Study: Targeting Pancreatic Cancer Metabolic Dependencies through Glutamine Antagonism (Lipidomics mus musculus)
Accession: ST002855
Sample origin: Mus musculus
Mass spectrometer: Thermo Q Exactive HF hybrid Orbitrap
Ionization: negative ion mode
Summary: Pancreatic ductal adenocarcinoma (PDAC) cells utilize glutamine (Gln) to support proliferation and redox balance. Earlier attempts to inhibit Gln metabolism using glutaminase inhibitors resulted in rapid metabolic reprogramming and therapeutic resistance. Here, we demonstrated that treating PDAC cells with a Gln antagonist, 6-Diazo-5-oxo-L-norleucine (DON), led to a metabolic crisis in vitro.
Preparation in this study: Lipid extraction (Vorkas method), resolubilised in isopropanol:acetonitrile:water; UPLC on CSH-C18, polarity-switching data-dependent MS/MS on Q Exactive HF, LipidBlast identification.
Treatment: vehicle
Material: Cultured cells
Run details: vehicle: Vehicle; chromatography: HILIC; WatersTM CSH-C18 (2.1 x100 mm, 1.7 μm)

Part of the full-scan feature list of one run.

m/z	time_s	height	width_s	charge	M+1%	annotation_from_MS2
716.5611	899	1.8e5	7	1	42
831.6608	899	1.5e5	5	1	48
780.5923	899	1.5e5	5	1	53
395.3893	899	1.4e5	8	1	28
816.6139	899	8.9e4	8	-	-
778.5770	900	1.7e5	5	1	45
860.6399	900	7.4e4	6	1	50
752.5610	901	2.6e5	5	1	48
806.6294	903	6.7e5	5	1	47
646.5652	903	3.7e5	5	1	42
792.6136	903	8.0e4	7	1	48
832.6451	906	1.8e6	8	1	53
626.5484	906	6.5e5	7	1	38
623.5740	906	3.2e5	7	1	42
858.6602	906	2.6e5	13	1	56
818.6295	906	2.4e5	8	-	-
914.6482	906	2.0e5	8	1	60
599.5301	906	1.6e5	5	1	39
609.5581	906	1.2e5	7	1	43
835.6194	906	1.2e5	8	1	46
685.5420	906	1.1e5	4	1	47
808.6009	906	1.0e5	8	1	65
900.6325	906	9.1e4	8	1	55
780.5923	907	2.1e5	5	1	52
754.5766	910	2.8e5	5	1	49
728.5611	911	1.2e6	7	1	48
810.5645	911	1.4e5	7	1	58
886.7010	911	8.0e4	5	-	-
677.5370	914	7.7e4	6	1	48
847.6475	915	2.9e5	5	-	-
939.6794	915	2.0e5	6	1	57
693.5792	915	1.1e5	5	1	51
1035.6982	915	9.8e4	6	1	58
687.5787	915	8.1e4	6	-	-
1021.6824	915	7.6e4	5	1	66
797.6550	915	7.5e4	5	1	55
929.6512	915	7.5e4	5	-	-
871.6917	917	5.7e6	6	1	55
730.5763	917	1.2e6	7	1	45
857.6761	917	6.1e5	6	1	49
953.6948	917	5.4e5	6	1	58
874.6601	917	2.7e5	7	-	-
756.5921	917	2.4e5	13	1	51
812.5798	917	1.2e5	7	1	41
845.6760	918	4.5e6	6	1	54
529.4625	918	1.2e6	10	1	40
831.6608	918	4.6e5	6	1	49
927.6792	918	4.4e5	6	1	50
848.6504	918	3.0e5	7	1	42
821.6315	918	2.0e5	6	1	59
913.6636	918	1.6e5	6	1	57
900.6706	918	1.5e5	7	1	53
771.6390	918	7.7e4	4	1	40
930.6543	918	7.3e4	9	1	46
687.5575	920	1.6e5	10	1	51
661.5418	920	1.1e5	4	1	55
1009.6818	920	7.2e4	6	-	-
611.5260	921	7.9e4	9	1	40
703.5525	922	3.0e5	6	1	44
627.5210	922	1.8e5	7	1	36
689.5369	922	7.5e4	9	-	-
653.5370	924	1.2e6	6	1	44
639.5212	924	2.3e5	6	1	40
629.4923	924	1.0e5	6	1	43
679.5526	925	9.3e5	7	1	44
665.5371	925	2.1e5	7	1	40
682.5270	925	9.8e4	7	1	39
655.5083	925	9.3e4	7	-	-
656.5115	925	9.0e4	7	1	28
844.6450	928	3.6e5	7	-	-
950.6927	928	7.5e4	6	1	58
873.7072	929	7.9e5	6	1	55
868.6896	929	6.6e5	6	1	56
871.6642	929	3.7e5	6	1	52
854.6738	929	9.6e4	6	1	54
955.7106	929	9.3e4	6	1	50
842.6735	931	1.2e6	6	1	56
845.6480	931	7.1e5	6	1	46
818.6291	931	5.6e5	6	1	57
828.6581	931	1.8e5	6	-	-
924.6769	931	1.5e5	6	1	54
782.6522	931	1.3e5	6	-	-
821.6290	931	8.6e4	9	-	-
624.5577	932	4.9e6	6	1	40
627.5319	932	2.6e6	6	1	38
610.5420	932	1.7e6	6	1	39
600.5134	932	8.1e5	6	1	36
847.6914	932	6.0e5	6	1	52
655.5638	932	3.3e5	10	1	36
652.5890	932	1.7e5	6	-	-
707.5948	934	2.5e6	6	1	48
704.6206	934	1.4e6	6	1	48
680.5760	934	1.1e6	5	-	-
699.5787	934	4.9e5	6	1	43
690.6047	934	4.9e5	5	1	49
644.5992	934	1.6e5	5	1	43
675.5344	934	1.2e5	5	-	-
728.6318	934	1.2e5	6	1	50
702.5536	934	1.1e5	5	1	39
804.5825	934	1.1e5	5	1	60
681.5794	937	1.4e6	7	1	43
678.6052	937	6.4e5	6	1	47
654.5609	937	5.6e5	6	-	-
859.6920	937	4.9e5	6	1	52
664.5895	937	2.5e5	6	1	44
656.5561	937	1.6e5	9	1	48
618.5837	937	7.8e4	6	1	39
527.4471	938	1.7e5	13	1	41
705.5687	939	1.3e5	5	1	48
650.5739	939	7.2e4	8	1	45
834.6610	941	1.6e5	5	1	52
860.6762	942	3.0e5	7	1	53
886.6919	942	1.5e5	6	1	51
844.6897	943	1.7e5	6	1	60
820.6446	943	1.3e5	7	1	47
847.6644	943	1.2e5	7	1	44
680.6211	943	7.4e4	15	-	-
684.5999	943	7.2e4	15	1	26
657.5795	945	9.8e4	7	-	-
709.6109	946	2.1e5	11	1	45
654.5800	946	2.0e5	7	1	41
756.5923	946	1.5e5	7	1	48
727.6218	946	1.2e5	6	1	47
706.6364	946	1.1e5	11	1	46
651.6055	946	8.5e4	8	1	48
695.5953	948	3.6e5	7	1	46
692.6208	948	2.1e5	7	1	45
668.5763	948	1.4e5	7	-	-
856.6897	948	1.2e5	5	1	61
683.5953	949	1.6e5	14	-	-
705.5686	950	2.4e5	5	1	44
899.7236	950	1.8e5	7	1	54
669.5796	950	1.3e5	8	-	-
758.6078	952	2.4e5	8	1	49
784.6236	952	1.2e5	8	1	47
637.5418	953	9.6e4	5	1	47
873.7075	954	4.0e6	6	1	55
859.6920	954	4.5e5	6	1	52
955.7105	954	4.4e5	6	1	52
876.6816	954	2.8e5	6	1	50
849.6631	954	2.5e5	6	1	52
941.6949	954	1.7e5	6	1	51
1037.7139	954	8.4e4	6	1	55
958.6855	954	7.3e4	6	1	52
931.6664	954	7.2e4	6	1	59
655.5528	957	1.6e5	7	1	41
639.5579	958	3.0e5	7	1	45
707.5840	958	1.4e5	12	1	45
665.5738	958	1.3e5	7	1	44
681.5685	960	1.2e6	5	1	46
667.5531	960	2.3e5	5	1	44
657.5241	960	1.3e5	5	1	43
684.5430	960	1.1e5	5	1	42
709.6103	964	5.5e6	6	1	47
706.6362	964	3.5e6	6	1	47
682.5916	964	2.1e6	6	-	-
870.7048	964	1.7e6	6	1	56
692.6203	964	1.1e6	6	1	47
873.6792	964	7.3e5	6	1	50
846.6602	964	6.8e5	6	1	50
684.5877	964	5.6e5	11	1	56
646.6148	964	3.5e5	6	1	47
730.6471	964	2.7e5	6	1	49
806.5980	964	2.4e5	6	1	55
856.6892	964	2.0e5	6	-	-
952.7079	964	1.6e5	6	1	62
810.6838	964	1.5e5	6	1	45
738.6258	964	1.1e5	6	1	57
875.7228	965	3.7e5	6	1	55
577.4150	965	1.3e5	74	1	35
683.5948	967	3.0e6	6	1	42
652.5894	967	1.9e6	6	1	45
680.6206	967	1.8e6	6	1	48	C42H82NO5-
656.5766	967	1.1e6	6	1	42
655.5640	967	1.1e6	6	-	-
638.5735	967	6.0e5	6	1	43
666.6048	967	5.4e5	6	1	42
628.5446	967	3.0e5	6	-	-
620.5991	967	2.2e5	6	1	42
727.6098	967	2.0e5	6	1	46
735.6264	967	1.1e5	7	1	49
630.5407	967	8.3e4	6	-	-
872.7213	974	1.1e5	5	1	51
711.6268	975	8.7e5	5	1	48
708.6527	975	4.8e5	5	1	48
684.6078	975	3.4e5	5	-	-
705.5537	975	1.4e5	32	1	45
708.5283	975	7.4e4	29	1	49
685.6110	978	7.3e5	5	1	39
682.6367	978	3.8e5	5	1	46
658.5921	978	2.7e5	5	1	43
668.6210	978	1.3e5	5	1	42
723.6268	979	8.3e4	7	1	47
795.6309	980	3.8e5	5	1	59
729.6383	980	7.4e4	5	1	53
694.6367	982	2.7e5	7	1	48
1371.9350	982	8.4e4	5	1	69
680.6209	982	8.3e4	7	1	44
697.6111	983	4.5e5	7	1	48
670.5922	983	1.8e5	5	1	42
901.7397	984	1.1e5	7	1	54
683.5837	988	1.2e5	14	1	41
898.7372	991	8.5e4	5	1	56
699.6269	992	7.5e4	5	-	-
737.6426	994	2.2e5	5	1	46
710.6235	994	8.5e4	5	-	-
711.6263	996	4.3e6	6	1	46
708.6522	996	3.0e6	6	1	50
684.6076	996	1.8e6	6	1	46
694.6363	996	8.6e5	6	1	49
648.6307	996	2.9e5	6	1	48
732.6632	996	2.2e5	6	1	50
808.6137	996	1.6e5	6	1	61
740.6416	996	9.5e4	4	1	48
1399.9656	998	2.0e5	7	1	86
1373.9497	998	8.3e4	6	1	80
1425.9825	1001	8.6e4	5	1	95
713.6425	1006	5.6e5	5	1	49
710.6682	1006	4.1e5	5	1	51
686.6235	1006	2.2e5	5	1	45
794.6235	1006	1.6e5	5	1	62
696.6524	1006	1.2e5	7	1	49
725.6427	1010	8.0e4	5	1	47
1427.9982	1014	1.3e5	7	1	89
1401.9817	1014	8.8e4	7	1	79
619.4623	1015	1.7e5	67	1	44
739.6583	1023	1.8e5	5	1	46
736.6838	1023	1.2e5	5	1	59
780.5681	1027	9.6e4	69	-	-
777.5935	1031	1.3e5	63	1	57
822.6153	1048	1.7e5	94	1	58
819.6407	1054	3.5e5	44	1	62
795.5964	1054	7.3e4	84	-	-
821.6448	1058	7.2e4	42	-	-
909.7780	1071	1.2e5	4	1	59
391.2888	1083	2.2e6	240	1	21
506.3778	1085	3.0e5	123	-	-
849.6330	1085	9.7e4	55	-	-
937.8094	1089	3.0e5	5	1	63
892.6826	1092	2.2e5	63	-	-
891.6802	1101	3.1e5	63	-	-
893.6831	1101	9.1e4	62	-	-
965.8406	1105	2.3e5	5	1	71
933.7274	1123	2.7e5	67	1	74
434.3392	1123	1.4e5	100	1	14
393.2850	1126	1.3e5	131	-	-
1001.8080	1129	9.0e4	76	1	79
464.3315	1131	1.1e5	129	-	-
433.3356	1138	5.7e5	100	-	-
367.2441	1138	1.3e5	275	-	-
587.5083	1138	8.8e4	132	-	-
1115.8944	1138	8.4e4	60	1	84
615.5396	1138	7.5e4	119	1	42
474.9647	1158	7.2e4	5	-	-
389.9587	1173	8.4e4	13	1	11
389.9950	1174	7.2e4	15	1	12
363.2031	1179	8.2e4	7	-	-
361.1875	1179	8.2e4	5	-	-
